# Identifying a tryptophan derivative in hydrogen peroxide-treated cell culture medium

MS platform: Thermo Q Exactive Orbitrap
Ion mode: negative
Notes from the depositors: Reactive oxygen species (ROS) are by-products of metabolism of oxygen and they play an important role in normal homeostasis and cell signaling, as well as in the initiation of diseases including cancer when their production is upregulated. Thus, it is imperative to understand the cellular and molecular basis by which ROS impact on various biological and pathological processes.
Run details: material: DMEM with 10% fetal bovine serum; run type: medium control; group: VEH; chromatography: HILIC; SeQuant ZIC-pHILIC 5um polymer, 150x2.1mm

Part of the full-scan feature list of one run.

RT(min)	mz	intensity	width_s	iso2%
11.37	410.0991	2.3e4	9	-
11.37	193.0394	2.2e4	7	-
11.37	127.0755	2.0e4	8	-
11.37	100.5646	1.9e4	21	-
11.39	149.0219	2.0e5	14	-
11.39	331.1187	1.8e5	12	-
11.39	96.9510	1.8e5	15	-
11.39	486.1994	1.7e5	9	-
11.39	149.0887	1.5e5	19	-
11.39	134.0349	1.1e5	12	-
11.39	484.1928	8.7e4	11	-
11.39	110.0349	6.8e4	12	-
11.39	146.0776	6.1e4	13	-
11.39	669.2665	5.7e4	9	-
11.39	135.0585	5.2e4	16	-
11.39	105.0447	5.0e4	18	-
11.39	106.0485	4.4e4	14	-
11.39	147.0813	4.1e4	13	-
11.39	133.0231	3.9e4	14	-
11.39	78.9450	3.5e4	13	-
11.39	106.0885	3.4e4	10	-
11.39	461.7719	3.4e4	11	-
11.39	152.0928	3.2e4	12	-
11.39	242.0797	3.1e4	13	-
11.39	133.0793	3.1e4	13	-
11.39	481.1823	3.0e4	7	-
11.39	78.9705	3.0e4	15	-
11.39	905.0733	2.9e4	23	-
11.39	154.0629	2.7e4	13	-
11.39	153.1089	2.7e4	12	-
11.39	167.0567	2.6e4	59	-
11.39	151.5731	2.5e4	11	-
11.39	97.0395	2.5e4	61	-
11.39	157.1323	2.4e4	8	-
11.39	216.0886	2.3e4	13	-
11.39	198.0777	2.3e4	12	-
11.39	108.0385	2.1e4	13	-
11.39	138.0663	2.0e4	22	-
11.43	134.0481	1.4e5	10	-
11.43	244.1263	1.3e5	13	-
11.43	96.9853	1.2e5	12	-
11.43	356.1109	1.2e5	13	-
11.43	180.0598	1.2e5	10	-
11.43	335.1258	1.1e5	9	-
11.43	517.1953	1.1e5	8	-
11.43	182.1015	7.3e4	10	-
11.43	245.0560	6.9e4	17	-
11.43	700.2629	6.3e4	9	-
11.43	91.0389	6.3e4	11	-
11.43	151.1631	5.4e4	15	-
11.43	200.0686	4.7e4	11	-
11.43	169.0302	4.1e4	14	-
11.43	183.0549	3.8e4	12	-
11.43	354.1042	3.7e4	11	-
11.43	150.9264	3.2e4	16	-
11.43	151.1295	3.1e4	13	-
11.43	150.9947	3.1e4	13	-
11.43	279.3434	2.9e4	23	-
11.43	325.1020	2.7e4	13	-
11.43	88.3863	2.4e4	23	-
11.43	157.1310	2.4e4	26	-
11.43	78.2936	2.4e4	21	-
11.43	100.5637	1.9e4	31	-
11.43	95.9437	1.9e4	13	-
11.43	78.9657	1.9e4	15	-
11.45	136.9485	4.9e4	18	-
11.45	238.0159	3.9e4	18	-
11.45	148.0848	3.7e4	15	-
11.45	328.0417	3.3e4	16	-
11.45	91.0053	2.5e4	24	-
11.45	208.0224	2.1e4	13	-
11.48	228.0639	1.9e5	13	-
11.48	243.0749	1.5e5	15	-
11.48	123.9920	1.4e5	15	-
11.48	218.0350	1.1e5	17	-
11.48	226.0482	1.0e5	17	-
11.48	174.9461	8.2e4	18	-
11.48	278.0465	5.7e4	18	-
11.48	133.0599	5.4e4	7	-
11.48	610.1924	3.7e4	11	-
11.48	220.0320	3.6e4	12	-
11.48	306.0513	3.1e4	11	-
11.48	515.1884	3.0e4	8	-
11.48	124.9998	2.7e4	16	-
11.48	224.0001	1.9e4	13	-
11.50	180.9512	1.0e5	22	-
11.50	449.1076	7.7e4	15	-
11.50	266.0411	5.3e4	19	-
11.50	461.1135	5.2e4	17	-
11.50	266.0284	4.1e4	18	-
11.50	152.9261	3.9e4	20	-
11.50	284.0390	3.2e4	14	-
11.50	156.0655	1.8e4	10	-
11.52	244.1292	1.4e5	17	-
11.52	125.8980	1.3e5	119	-
11.52	91.0389	7.9e4	8	-
11.52	182.1033	7.6e4	17	-
11.52	322.0365	6.4e4	21	-
11.52	118.9504	4.7e4	16	-
11.52	74.0236	3.6e4	17	-
